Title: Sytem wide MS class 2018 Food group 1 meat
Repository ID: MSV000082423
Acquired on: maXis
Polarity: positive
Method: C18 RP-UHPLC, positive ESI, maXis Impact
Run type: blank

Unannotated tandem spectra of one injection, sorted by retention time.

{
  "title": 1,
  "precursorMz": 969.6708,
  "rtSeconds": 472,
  "Mz": [969.672],
  "int": [100]
}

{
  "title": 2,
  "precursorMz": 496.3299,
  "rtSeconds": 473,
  "Mz": [496.330],
  "int": [100]
}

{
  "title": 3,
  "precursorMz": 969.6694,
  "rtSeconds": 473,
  "Mz": [969.672],
  "int": [100]
}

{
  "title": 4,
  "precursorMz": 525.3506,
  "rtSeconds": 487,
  "Mz": [133.087, 525.352],
  "int": [3, 100]
}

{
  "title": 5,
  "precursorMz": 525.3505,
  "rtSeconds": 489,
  "Mz": [525.350],
  "int": [100]
}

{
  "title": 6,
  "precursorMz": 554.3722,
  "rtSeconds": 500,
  "Mz": [554.372, 554.871],
  "int": [100, 67]
}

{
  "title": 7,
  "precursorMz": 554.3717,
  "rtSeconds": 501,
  "Mz": [128.956, 554.372],
  "int": [1, 100]
}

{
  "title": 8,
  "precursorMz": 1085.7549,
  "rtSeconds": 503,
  "Mz": [1085.751],
  "int": [100]
}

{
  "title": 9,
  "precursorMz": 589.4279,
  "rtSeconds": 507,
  "Mz": [587.546, 589.429],
  "int": [13, 100]
}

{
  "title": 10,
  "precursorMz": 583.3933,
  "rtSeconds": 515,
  "Mz": [583.393],
  "int": [100]
}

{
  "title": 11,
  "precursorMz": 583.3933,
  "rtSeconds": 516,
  "Mz": [583.313, 583.393],
  "int": [1, 100]
}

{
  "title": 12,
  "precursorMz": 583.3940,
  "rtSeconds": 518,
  "Mz": [583.393],
  "int": [100]
}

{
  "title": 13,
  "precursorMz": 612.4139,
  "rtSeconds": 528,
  "Mz": [612.414],
  "int": [100]
}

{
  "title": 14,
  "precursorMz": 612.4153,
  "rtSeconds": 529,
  "Mz": [612.414, 612.756],
  "int": [100, 1]
}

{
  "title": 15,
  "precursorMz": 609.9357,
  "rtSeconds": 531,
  "Mz": [200.953, 389.249, 563.380],
  "int": [88, 86, 100]
}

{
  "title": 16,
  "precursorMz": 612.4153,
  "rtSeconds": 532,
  "Mz": [200.951, 612.415],
  "int": [1, 100]
}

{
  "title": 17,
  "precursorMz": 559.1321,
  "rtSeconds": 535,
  "Mz": [357.070, 559.132],
  "int": [5, 100]
}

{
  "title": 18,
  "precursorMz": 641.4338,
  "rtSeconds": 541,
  "Mz": [641.434],
  "int": [100]
}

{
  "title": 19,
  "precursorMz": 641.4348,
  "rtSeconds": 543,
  "Mz": [641.436],
  "int": [100]
}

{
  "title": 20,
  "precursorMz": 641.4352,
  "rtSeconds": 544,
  "Mz": [128.954, 563.379, 641.436],
  "int": [1, 1, 100]
}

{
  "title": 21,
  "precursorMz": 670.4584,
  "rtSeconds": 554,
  "Mz": [670.459],
  "int": [100]
}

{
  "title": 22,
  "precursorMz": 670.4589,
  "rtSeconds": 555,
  "Mz": [670.459],
  "int": [100]
}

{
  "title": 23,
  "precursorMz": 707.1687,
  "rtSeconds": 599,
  "Mz": [707.077, 707.174],
  "int": [4, 100]
}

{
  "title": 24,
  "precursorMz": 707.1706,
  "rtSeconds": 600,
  "Mz": [226.954, 707.170],
  "int": [2, 100]
}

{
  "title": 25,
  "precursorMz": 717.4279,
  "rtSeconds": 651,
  "Mz": [216.922, 218.921, 226.951, 342.774, 441.220, 497.281, 498.285, 499.282, 717.426],
  "int": [5, 4, 4, 4, 3, 100, 35, 7, 14]
}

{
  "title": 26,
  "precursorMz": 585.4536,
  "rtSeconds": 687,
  "Mz": [90.976, 158.963, 216.922, 226.954, 263.959, 529.387, 585.450],
  "int": [5, 5, 6, 10, 4, 9, 100]
}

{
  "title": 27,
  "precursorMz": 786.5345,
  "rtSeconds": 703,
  "Mz": [123.096, 124.087, 125.082, 158.966, 226.952, 551.336, 607.391],
  "int": [5, 100, 16, 5, 11, 4, 9]
}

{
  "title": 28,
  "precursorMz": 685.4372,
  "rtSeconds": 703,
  "Mz": [685.438],
  "int": [100]
}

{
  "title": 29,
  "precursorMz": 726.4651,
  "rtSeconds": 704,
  "Mz": [685.438, 686.441, 687.444],
  "int": [100, 49, 11]
}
